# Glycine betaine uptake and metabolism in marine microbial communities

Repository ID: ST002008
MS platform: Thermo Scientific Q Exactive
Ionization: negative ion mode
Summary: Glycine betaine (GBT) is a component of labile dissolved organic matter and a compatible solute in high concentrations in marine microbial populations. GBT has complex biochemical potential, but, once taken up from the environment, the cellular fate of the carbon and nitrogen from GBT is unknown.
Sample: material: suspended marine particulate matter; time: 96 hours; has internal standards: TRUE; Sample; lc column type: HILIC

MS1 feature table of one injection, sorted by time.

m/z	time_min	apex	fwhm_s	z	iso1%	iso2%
61.0064	4.90	2.2e5	12	-	-	-
120.0556	4.92	7.5e5	5	-	-	-
145.0510	4.92	7.3e5	6	-	-	-
105.0446	4.92	6.9e5	6	-	-	-
121.0508	4.92	6.6e5	6	-	-	-
130.0400	4.92	6.5e5	11	-	-	-
118.0400	4.92	5.1e5	5	-	-	-
131.0353	4.92	5.1e5	7	-	-	-
147.0667	4.92	4.9e5	5	-	-	-
133.0509	4.92	4.9e5	14	-	-	-
68.0130	4.92	3.6e5	7	-	-	-
60.9801	4.92	3.3e5	7	-	-	-
122.0348	4.92	2.3e5	18	-	-	-
110.0347	4.92	2.2e5	7	-	-	-
95.0239	4.92	2.0e5	24	-	-	-
61.0367	4.92	2.0e5	9	-	-	-
97.0395	4.92	1.4e5	14	-	-	-
61.0359	4.94	3.2e5	22	-	-	-
61.0270	4.95	3.3e5	39	-	-	-
227.9137	4.95	1.9e5	15	-	-	-
93.9997	4.97	1.9e5	15	-	-	-
239.1400	4.97	1.2e5	4	-	-	-
74.9895	4.98	2.9e5	13	-	-	-
72.0078	4.98	1.5e5	8	-	-	-
105.0446	5.00	4.6e5	6	-	-	-
171.0667	5.00	4.6e5	18	-	-	-
162.0664	5.00	2.9e5	10	-	-	-
60.9567	5.01	3.2e5	46	-	-	-
114.9350	5.03	6.1e5	7	-	-	-
96.9753	5.03	4.6e5	32	-	-	-
194.9053	5.03	3.0e5	42	-	-	-
180.0894	5.03	2.3e5	31	-	-	-
88.0028	5.03	1.2e5	11	-	-	-
60.8694	5.04	6.9e5	11	-	-	-
97.9788	5.04	1.3e5	17	-	-	-
227.9109	5.06	2.4e5	25	-	-	-
311.1687	5.06	1.9e5	52	-	-	-
68.0130	5.08	2.4e5	10	-	-	-
107.0239	5.08	2.3e5	21	-	-	-
138.0662	5.08	1.6e5	8	-	-	-
61.0166	5.09	8.1e5	6	-	-	-
82.0398	5.09	7.3e5	7	-	-	-
92.0242	5.09	4.6e5	10	-	-	-
124.0505	5.09	2.9e5	7	-	-	-
110.0347	5.09	2.5e5	10	-	-	-
212.9504	5.11	4.2e5	29	-	-	-
213.0729	5.11	1.8e5	7	-	-	-
60.9822	5.12	5.1e5	6	-	-	-
134.0460	5.12	2.2e5	7	-	-	-
79.9561	5.14	6.4e5	33	-	-	-
114.9350	5.14	5.9e5	7	-	-	-
61.0268	5.14	3.4e5	30	-	-	-
61.0069	5.14	1.9e5	7	-	-	-
92.0493	5.14	1.2e5	17	-	-	-
249.9700	5.15	3.2e5	94	-	-	-
95.9789	5.17	2.5e5	55	-	-	-
60.8695	5.18	6.7e5	19	-	-	-
114.0186	5.18	1.5e5	10	-	-	-
61.0164	5.20	8.2e5	5	-	-	-
123.9009	5.20	1.1e5	14	-	-	-
96.9838	5.22	1.0e5	16	-	-	-
213.9537	5.23	1.5e5	26	-	-	-
193.0499	5.25	2.7e5	12	-	-	-
61.9982	5.25	2.3e5	19	-	-	-
154.0864	5.28	1.7e5	70	-	-	-
102.0548	5.28	1.6e5	21	-	-	-
138.0186	5.29	1.4e5	57	-	-	-
362.0779	5.29	1.2e5	7	-	-	-
114.9350	5.32	7.1e5	11	-	-	-
60.9566	5.32	3.4e5	31	-	-	-
61.0272	5.32	2.9e5	12	-	-	-
261.0961	5.34	3.6e5	28	-	-	-
213.0726	5.35	1.7e5	9	-	-	-
118.0399	5.37	4.4e5	6	-	-	-
61.0367	5.37	2.0e5	9	-	-	-
336.3275	5.37	1.2e5	13	-	-	-
92.0241	5.38	7.8e5	6	-	-	-
105.0446	5.38	5.3e5	6	-	-	-
111.0552	5.38	4.4e5	9	-	-	-
81.0445	5.38	4.3e5	8	-	-	-
147.0666	5.38	4.2e5	8	-	-	-
148.0506	5.38	4.1e5	11	-	-	-
110.0347	5.38	3.4e5	8	-	-	-
95.0239	5.38	2.7e5	8	-	-	-
108.0555	5.38	2.4e5	5	-	-	-
134.0713	5.38	1.8e5	7	-	-	-
108.0191	5.38	1.5e5	5	-	-	-
121.0508	5.40	6.4e5	7	-	-	-
130.0399	5.40	5.9e5	6	-	-	-
133.0509	5.40	5.7e5	5	-	-	-
123.0552	5.40	4.3e5	7	-	-	-
159.0667	5.40	3.9e5	8	-	-	-
136.0504	5.40	3.9e5	9	-	-	-
124.0505	5.40	2.5e5	5	-	-	-
189.0773	5.40	1.9e5	5	-	-	-
96.0555	5.40	1.9e5	8	-	-	-
97.0395	5.40	1.3e5	12	-	-	-
325.1844	5.40	1.2e5	18	-	-	-
131.0352	5.41	5.0e5	10	-	-	-
157.0510	5.41	4.4e5	9	-	-	-
186.0778	5.41	4.0e5	12	-	-	-
90.0085	5.41	3.3e5	4	-	-	-
175.0617	5.41	3.0e5	8	-	-	-
122.0348	5.41	2.8e5	11	-	-	-
187.0617	5.41	2.2e5	8	-	-	-
144.0557	5.41	2.1e5	19	-	-	-
149.0458	5.41	1.8e5	7	-	-	-
135.0665	5.41	1.8e5	7	-	-	-
68.0129	5.43	4.6e5	7	-	-	-
99.0188	5.43	3.5e5	5	-	-	-
65.9972	5.43	3.2e5	4	-	-	-
107.0239	5.43	2.2e5	24	-	-	-
74.0234	5.43	1.6e5	6	-	-	-
87.0075	5.43	1.5e5	5	-	-	-
172.9572	5.43	1.2e5	5	-	-	-
123.0664	5.45	1.7e5	6	-	-	-
96.9588	5.45	1.6e5	18	-	-	-
232.0290	5.46	1.8e5	17	-	-	-
138.0186	5.46	1.7e5	15	-	-	-
114.9350	5.48	6.8e5	8	-	-	-
72.0078	5.48	1.5e5	16	-	-	-
61.0173	5.49	6.5e5	11	-	-	-
61.0049	5.49	2.3e5	14	-	-	-
61.0272	5.52	2.9e5	8	-	-	-
135.0433	5.52	1.1e5	8	-	-	-
82.0286	5.54	6.5e5	4	-	-	-
120.0555	5.54	6.4e5	4	-	-	-
163.0614	5.54	5.2e5	4	-	-	-
134.0349	5.54	4.2e5	11	-	-	-
84.0078	5.54	2.5e5	104	-	-	-
114.0184	5.54	2.1e5	21	-	-	-
108.0554	5.54	1.9e5	9	-	-	-
213.0724	5.55	1.7e5	8	-	-	-
112.9980	5.57	1.6e5	63	-	-	-
114.9350	5.58	6.1e5	6	-	-	-
61.9981	5.58	2.1e5	15	-	-	-
121.0507	5.60	5.3e5	9	-	-	-
107.0432	5.60	5.1e5	6	-	-	-
131.0351	5.60	4.6e5	9	-	-	-
159.0667	5.60	3.7e5	9	-	-	-
162.0663	5.60	3.0e5	10	-	-	-
162.0775	5.60	2.8e5	8	-	-	-
146.0713	5.60	2.6e5	9	-	-	-
138.0661	5.60	2.6e5	20	-	-	-
177.0773	5.60	2.4e5	9	-	-	-
135.0665	5.60	2.3e5	10	-	-	-
100.0392	5.60	1.3e5	22	-	-	-
121.0395	5.60	1.2e5	9	-	-	-
60.8695	5.63	6.7e5	6	-	-	-
61.0268	5.64	3.1e5	15	-	-	-
172.9571	5.64	9.0e4	6	-	-	-
97.0395	5.66	1.6e5	5	-	-	-
87.0075	5.66	9.6e4	12	-	-	-
336.3272	5.67	1.1e5	9	-	-	-
188.9386	5.69	1.8e5	28	-	-	-
60.8695	5.71	6.2e5	5	-	-	-
61.0093	5.71	1.7e5	12	-	-	-
123.9009	5.71	1.4e5	4	-	-	-
129.0910	5.72	1.8e5	101	-	-	-
89.0231	5.74	5.7e5	49	-	-	-
60.9732	5.74	1.6e5	14	-	-	-
121.0507	5.77	3.1e5	9	-	-	-
214.0801	5.79	2.3e5	56	-	-	-
147.0664	5.80	1.9e5	8	-	-	-
80.0104	5.80	1.8e5	60	-	-	-
172.9570	5.80	1.7e5	15	-	-	-
129.0545	5.80	1.0e5	6	-	-	-
63.9994	5.82	1.7e5	17	-	-	-
114.9350	5.83	5.4e5	6	-	-	-
138.0661	5.83	2.0e5	7	-	-	-
88.0027	5.83	1.6e5	19	-	-	-
107.0238	5.83	1.1e5	6	-	-	-
61.0268	5.85	2.8e5	10	-	-	-
311.1687	5.85	1.4e5	32	-	-	-
227.9050	5.86	2.4e5	70	-	-	-
210.0589	5.88	2.0e5	98	-	-	-
172.0065	5.88	1.7e5	23	-	-	-
102.0548	5.89	1.5e5	19	-	-	-
336.3271	5.89	1.1e5	7	-	-	-
281.2484	5.92	1.2e5	19	-	-	-
60.8695	5.94	7.0e5	8	-	-	-
135.0654	5.94	2.3e5	17	-	-	-
228.9315	5.94	2.2e5	23	-	-	-
130.0399	5.96	5.3e5	6	-	-	-
171.0666	5.96	4.6e5	11	-	-	-
124.0505	5.96	3.8e5	8	-	-	-
148.0505	5.96	3.7e5	4	-	-	-
99.0188	5.96	2.9e5	6	-	-	-
111.0188	5.96	2.4e5	18	-	-	-
74.0234	5.96	1.6e5	4	-	-	-
92.0493	5.96	1.4e5	12	-	-	-
114.9350	5.97	6.0e5	8	-	-	-
96.9762	5.97	1.4e5	17	-	-	-
122.9664	5.99	1.6e5	14	-	-	-
80.9155	6.00	1.2e5	7	-	-	-
214.0800	6.02	1.5e5	24	-	-	-
141.0003	6.02	1.1e5	15	-	-	-
96.9588	6.03	4.4e5	5	-	-	-
61.0173	6.03	4.3e5	8	-	-	-
162.9591	6.03	1.9e5	40	-	-	-
